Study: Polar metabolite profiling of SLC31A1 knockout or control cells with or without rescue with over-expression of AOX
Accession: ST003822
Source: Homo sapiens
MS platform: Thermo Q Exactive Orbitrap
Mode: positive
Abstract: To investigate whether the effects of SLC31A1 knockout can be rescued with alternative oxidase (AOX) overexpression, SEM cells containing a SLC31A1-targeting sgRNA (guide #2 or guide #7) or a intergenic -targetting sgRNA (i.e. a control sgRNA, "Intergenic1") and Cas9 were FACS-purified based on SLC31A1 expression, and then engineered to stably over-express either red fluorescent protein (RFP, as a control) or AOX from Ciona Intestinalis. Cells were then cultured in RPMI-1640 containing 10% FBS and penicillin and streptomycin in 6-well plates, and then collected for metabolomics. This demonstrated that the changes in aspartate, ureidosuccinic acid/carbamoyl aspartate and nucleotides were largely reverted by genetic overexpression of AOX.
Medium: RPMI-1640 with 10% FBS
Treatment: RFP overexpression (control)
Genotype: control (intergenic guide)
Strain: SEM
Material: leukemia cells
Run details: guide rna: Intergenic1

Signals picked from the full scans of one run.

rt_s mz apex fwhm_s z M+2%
317 285.060 2.4e4 13 - -
317 747.604 2.3e4 10 - -
319 138.116 3.2e5 44 - -
319 215.055 1.6e5 31 - -
319 209.092 9.4e4 22 - -
319 132.107 8.1e4 10 - -
319 163.071 4.9e4 24 - -
319 200.055 4.4e4 25 - -
319 133.108 3.7e4 19 - -
319 197.045 3.5e4 27 - -
319 271.045 3.3e4 36 - -
319 145.985 3.1e4 30 - -
319 272.186 3.0e4 10 - -
319 76.076 2.8e4 15 - -
319 234.133 2.5e4 42 - -
319 287.087 2.5e4 25 - -
319 135.102 2.3e4 24 - -
319 366.074 2.2e4 12 - -
320 124.087 2.7e5 27 - -
320 198.149 4.2e4 86 - -
320 152.016 4.0e4 40 - -
320 813.678 3.8e4 41 - -
320 136.076 3.3e4 165 - -
320 200.092 3.1e4 13 - -
320 812.609 2.5e4 9 - -
320 790.615 2.4e4 19 - -
320 157.097 2.4e4 13 - -
320 232.118 2.3e4 10 - -
322 127.061 3.5e5 18 - -
322 316.101 7.7e4 37 - -
322 132.107 7.6e4 15 - -
322 182.067 7.6e4 18 - -
322 132.096 7.0e4 7 - -
322 315.118 6.3e4 55 - -
322 285.108 3.0e4 27 - -
322 162.009 2.2e4 13 - -
323 361.123 4.7e4 40 - -
323 94.065 3.5e4 71 - -
323 140.034 3.2e4 36 - -
323 212.055 3.0e4 36 - -
323 255.207 2.2e4 13 - -
325 261.060 4.2e4 47 - -
325 332.097 3.3e4 24 - -
325 230.175 3.3e4 47 - -
325 192.138 3.0e4 6 - -
325 431.035 2.9e4 33 - -
325 315.070 2.8e4 33 - -
326 158.045 1.2e5 22 - -
326 274.201 8.2e4 36 - -
326 277.091 4.3e4 33 - -
328 118.080 5.1e4 18 - -
328 198.055 3.9e4 101 - -
328 157.049 2.8e4 33 - -
328 152.057 2.4e4 9 - -
329 130.086 1.1e5 31 - -
329 106.086 1.0e5 22 - -
329 240.142 5.3e4 98 - -
329 203.055 4.3e4 46 - -
329 871.935 3.5e4 39 - -
329 219.057 3.2e4 27 - -
329 140.071 3.2e4 39 - -
329 156.102 3.2e4 47 - -
329 263.070 3.1e4 10 - -
331 112.050 8.3e4 19 - -
331 118.081 7.4e4 18 - -
331 288.107 6.8e4 52 - -
331 209.044 4.3e4 49 - -
331 155.107 3.3e4 113 - -
332 158.118 3.6e5 44 1 -
332 270.103 4.0e4 65 - -
332 277.200 3.3e4 114 - -
332 123.040 2.6e4 9 - -
334 127.073 9.1e4 19 - -
334 417.019 5.4e4 25 - -
334 189.051 3.4e4 21 - -
334 326.253 3.0e4 16 - -
334 396.197 2.9e4 22 - -
334 818.924 2.7e4 24 - -
335 289.072 1.1e5 30 - -
335 85.028 4.3e4 71 - -
335 118.094 3.9e4 13 - -
335 703.569 3.6e4 22 - -
335 227.055 3.5e4 40 - -
335 142.086 3.3e4 47 - -
335 178.036 3.3e4 30 - -
335 362.080 2.3e4 19 - -
337 118.091 1.5e5 22 - -
337 118.051 6.0e4 16 - -
337 168.090 3.6e4 12 - -
337 217.107 3.5e4 24 - -
337 331.001 3.5e4 135 - -
337 133.069 2.4e4 10 - -
338 306.098 1.4e5 16 1 -
338 283.038 7.3e4 40 - -
338 80.049 4.5e4 55 - -
338 678.010 4.5e4 16 - -
338 132.061 4.4e4 39 - -
338 447.345 3.2e4 16 - -
338 167.107 3.2e4 37 - -
338 144.175 2.8e4 13 - -
338 294.116 2.8e4 38 - -
338 217.082 2.6e4 16 - -
338 151.087 2.5e4 16 - -
340 176.139 3.4e5 21 - -
340 162.076 3.1e5 25 - -
340 130.061 1.2e5 49 - -
340 180.146 8.8e4 46 - -
340 133.099 7.8e4 21 - -
340 91.107 6.9e4 31 - -
340 131.081 6.2e4 38 - -
340 138.122 5.6e4 25 - -
340 371.314 4.4e4 73 - -
340 246.097 4.0e4 27 - -
340 227.212 3.9e4 82 - -
340 305.102 3.4e4 13 - -
340 664.454 3.4e4 31 - -
340 185.044 3.3e4 27 - -
340 461.206 2.6e4 25 - -
340 131.107 2.3e4 21 - -
341 139.113 7.6e4 21 - -
341 217.071 7.1e4 61 - -
341 141.123 4.9e4 28 - -
341 140.125 3.8e4 39 - -
341 438.377 3.6e4 50 - -
341 227.139 3.4e4 50 - -
341 142.123 3.3e4 82 - -
341 73.065 3.1e4 190 - -
341 139.163 3.1e4 22 - -
341 100.076 2.8e4 46 - -
341 248.170 2.2e4 19 - -
341 380.117 2.2e4 15 - -
342 173.128 1.3e5 43 - -
342 560.043 9.2e4 39 1 -
342 215.066 5.6e4 101 - -
342 311.179 4.4e4 126 - -
342 681.476 3.5e4 80 - -
342 230.248 3.1e4 21 - -
342 348.994 2.7e4 10 - -
342 434.333 2.5e4 10 - -
344 118.083 1.1e5 10 - -
344 132.097 1.0e5 9 - -
344 691.990 5.1e4 55 - -
344 205.090 4.7e4 18 - -
344 203.062 3.6e4 83 - -
344 346.978 3.2e4 16 - -
344 198.076 2.8e4 67 - -
344 384.294 2.7e4 30 - -
344 290.095 2.4e4 12 - -
345 197.092 7.9e4 24 - -
345 225.087 5.7e4 22 - -
345 366.984 3.0e4 13 - -
345 207.018 2.9e4 12 - -
345 276.107 2.8e4 15 - -
345 158.190 2.4e4 27 - -
347 130.159 3.2e5 36 - -
347 210.061 5.7e4 49 - -
347 134.109 4.3e4 44 - -
347 234.133 4.2e4 27 - -
347 294.082 4.0e4 33 - -
347 132.109 3.9e4 19 - -
347 146.045 3.0e4 21 - -
347 215.102 2.9e4 18 - -
347 277.200 2.9e4 12 - -
347 165.066 2.8e4 9 - -
347 187.108 2.6e4 16 - -
348 320.077 7.4e4 46 - -
348 390.119 4.7e4 52 - -
348 567.061 4.3e4 36 - -
348 203.175 3.2e4 86 - -
348 253.082 3.1e4 21 - -
348 492.985 2.8e4 58 - -
348 116.107 2.8e4 18 - -
348 313.175 2.8e4 37 - -
350 319.065 1.2e5 44 - -
350 110.060 3.7e4 113 - -
350 221.092 3.4e4 64 - -
350 174.112 2.9e4 76 - -
351 175.090 5.1e4 101 - -
351 115.050 3.8e4 98 - -
351 377.165 3.6e4 10 - -
351 139.125 3.5e4 7 - -
351 140.017 3.4e4 73 - -
351 120.070 3.1e4 7 - -
351 131.162 3.0e4 34 - -
351 164.107 2.7e4 13 - -
353 134.118 3.2e5 28 - -
353 90.055 1.8e5 37 - -
353 235.081 5.1e4 34 - -
353 318.117 4.4e4 50 - -
353 218.102 4.2e4 27 - -
353 122.070 4.0e4 33 - -
353 192.138 3.8e4 44 - -
353 172.097 3.1e4 64 - -
354 102.058 5.1e4 27 - -
354 237.196 3.0e4 52 - -
356 144.081 7.4e4 24 - -
356 113.023 6.2e4 36 - -
356 139.049 3.4e4 18 - -
356 151.056 3.4e4 19 - -
356 121.063 2.4e4 13 - -
356 234.149 2.4e4 12 - -
357 84.044 2.2e5 42 - -
357 138.076 1.6e5 36 - -
357 140.071 2.6e4 19 - -
357 212.055 2.6e4 45 - -
357 135.121 2.5e4 6 - -
357 200.055 2.5e4 28 - -
359 516.037 1.7e5 40 1 -
359 72.044 1.2e5 50 - -
359 270.120 1.2e5 19 - -
359 159.092 8.0e4 24 - -
359 156.066 7.1e4 59 - -
359 89.997 6.4e4 34 - -
359 107.065 4.3e4 21 - -
359 103.955 3.2e4 97 - -
359 200.184 3.0e4 27 - -
359 338.088 3.0e4 34 - -
359 408.112 2.9e4 22 - -
359 156.124 2.5e4 16 - -
359 144.085 2.3e4 13 - -
359 157.064 2.2e4 12 - -
360 477.949 8.3e4 16 - -
360 151.058 5.0e4 18 - -
360 90.547 4.3e4 52 - -
360 150.052 3.6e4 15 - -
360 147.055 3.5e4 67 - -
360 120.062 3.4e4 22 - -
360 602.000 2.8e4 27 - -
362 140.044 1.3e5 27 - -
362 146.060 1.2e5 22 - -
362 272.135 9.1e4 18 - -
362 182.190 4.2e4 70 - -
362 251.047 3.7e4 97 - -
362 313.175 3.7e4 49 - -
362 293.196 2.8e4 24 - -
362 326.253 2.8e4 31 - -
362 384.150 2.7e4 12 - -
362 366.984 2.6e4 40 - -
362 116.107 2.3e4 12 - -
363 109.063 3.2e5 24 - -
363 137.045 1.2e5 25 - -
363 157.071 7.7e4 22 - -
363 155.075 6.9e4 21 - -
363 136.022 6.8e4 225 - -
363 576.002 6.1e4 43 - -
363 365.992 5.0e4 65 - -
363 170.060 3.6e4 21 - -
363 103.052 3.1e4 12 - -
363 215.139 2.8e4 45 - -
363 239.128 2.4e4 12 - -
365 250.109 6.0e4 18 - -
365 132.081 4.2e4 25 - -
365 233.085 3.1e4 33 - -
365 319.093 2.7e4 10 - -
366 143.082 3.3e5 42 - -
366 548.010 2.3e5 28 1 17
366 185.165 6.1e4 42 - -
366 268.104 4.6e4 68 - -
366 309.126 2.6e4 18 - -
366 136.039 2.6e4 19 - -
366 203.055 2.4e4 10 - -
368 450.932 3.7e5 25 - -
368 119.082 1.8e5 37 - -
368 846.896 3.8e4 34 - -
368 224.102 3.6e4 24 - -
368 145.985 3.3e4 60 - -
368 126.128 2.8e4 46 - -
369 90.547 4.2e4 12 - -
369 336.128 2.7e4 15 - -
369 447.346 2.7e4 28 - -
369 131.034 2.2e4 7 - -
371 184.108 6.4e4 28 - -
371 217.082 4.4e4 25 - -
371 841.940 3.8e4 24 - -
371 276.107 2.7e4 13 - -
371 461.972 2.3e4 9 - -
371 187.071 2.2e4 7 - -
372 141.066 3.1e5 19 1 -
372 159.076 2.8e5 16 - -
372 142.159 1.4e5 30 - -
372 466.906 8.6e4 25 - -
372 451.936 5.3e4 28 - -
372 452.927 4.9e4 24 - -
372 156.080 3.8e4 7 - -
372 346.978 3.2e4 43 - -
372 217.107 2.9e4 36 - -
374 120.070 2.7e4 9 - -
374 191.027 2.4e4 6 - -
375 382.999 3.9e4 57 - -
375 277.200 2.6e4 36 - -
375 198.062 2.5e4 7 - -
377 155.107 2.4e4 31 - -
378 182.067 1.8e5 18 - -
378 153.042 3.7e4 71 - -
378 102.058 3.1e4 18 - -
378 218.175 2.3e4 13 - -
378 147.076 2.3e4 19 - -
380 350.001 7.8e4 70 - -
380 353.005 5.9e4 64 - -
380 89.997 5.9e4 19 - -
380 184.006 4.1e4 60 - -
380 236.149 4.1e4 27 - -
380 544.033 3.6e4 31 - -
380 414.034 3.4e4 22 - -
380 282.119 2.9e4 13 - -
380 230.175 2.8e4 27 - -
380 183.102 2.3e4 30 - -
381 364.988 2.6e5 76 - -
381 150.001 2.6e4 34 - -
381 139.087 2.4e4 28 - -
383 178.123 2.0e5 37 - -
383 162.112 6.7e4 22 - -
383 146.045 5.2e4 24 - -
383 871.936 3.4e4 33 - -
383 119.120 3.0e4 10 - -
383 167.107 2.8e4 33 - -
383 406.014 2.7e4 10 - -
384 102.128 2.5e5 36 - -
384 152.057 1.4e5 18 - -
384 188.128 1.3e5 24 - -
384 118.119 4.2e4 10 - -
384 368.011 3.6e4 54 - -
384 236.113 2.6e4 25 - -
384 197.056 2.3e4 15 - -
384 396.198 2.2e4 18 - -
386 501.002 7.3e4 49 1 -
386 293.098 3.3e4 8 - -
386 117.085 2.8e4 11 - -
387 398.975 8.0e4 30 - -
389 90.091 2.1e5 15 - -
389 199.984 3.5e4 39 - -
390 173.165 4.8e4 29 - -
390 204.134 4.0e4 25 - -
390 150.091 2.8e4 11 - -
392 335.015 7.1e4 72 - -
392 140.017 2.7e4 24 - -
392 270.103 2.5e4 12 - -
392 191.027 2.4e4 18 - -
393 161.165 2.0e5 24 - -
393 286.104 1.1e5 18 - -
393 152.016 3.0e4 60 - -
393 150.076 2.3e4 12 - -
395 459.974 1.0e5 55 1 27
395 496.938 3.3e4 43 - -
395 115.123 3.2e4 18 - -
395 158.165 2.4e4 11 - -
396 202.119 9.2e4 39 - -
396 352.014 9.1e4 61 - -
398 148.097 1.2e5 30 - -
398 455.031 3.5e4 20 - -
399 419.963 2.4e5 69 - -
399 874.893 3.1e4 39 - -
399 286.248 2.5e4 36 - -
401 420.954 1.2e5 57 - -
401 601.999 4.5e4 12 - -
402 434.934 3.6e5 49 1 15
402 130.086 9.9e4 37 - -
402 830.903 7.2e4 20 1 32
402 146.062 3.4e4 11 - -
402 120.062 2.7e4 11 - -
402 557.991 2.7e4 12 - -
404 206.077 2.1e5 30 - -
404 513.085 1.0e5 30 - -
404 90.547 7.3e4 37 - -
404 167.048 7.0e4 31 - -
404 124.024 6.0e4 22 - -
404 132.095 4.5e4 9 - -
404 120.061 3.7e4 18 - -
404 208.075 3.4e4 12 - -
404 164.007 2.4e4 8 - -
405 129.102 2.9e5 107 - -
405 836.906 1.9e5 16 1 23
405 157.134 1.0e5 21 - -
405 183.061 8.7e4 34 - -
405 181.028 7.2e4 25 - -
405 224.088 5.1e4 27 - -
405 440.942 4.6e4 15 - -
405 141.139 2.9e4 32 - -
405 225.072 2.7e4 18 - -
407 219.097 2.9e5 15 - -
407 276.107 1.3e5 15 - -
407 103.039 7.9e4 46 - -
407 348.993 6.8e4 13 - -
407 852.881 5.8e4 15 - -
407 227.103 5.2e4 16 - -
407 762.969 4.8e4 6 - -
407 177.088 4.7e4 12 - -
407 120.070 4.5e4 15 - -
408 273.072 3.2e5 12 - -
408 245.076 1.6e5 15 - -
408 248.093 1.4e5 9 - -
408 266.104 1.3e5 7 - -
408 310.112 1.2e5 12 - -
408 236.093 1.2e5 6 - -
408 653.100 1.0e5 12 - -
408 388.986 8.7e4 10 - -
408 195.076 8.5e4 13 - -
408 258.108 8.2e4 10 - -
408 299.037 7.8e4 18 - -
408 310.093 7.2e4 6 - -
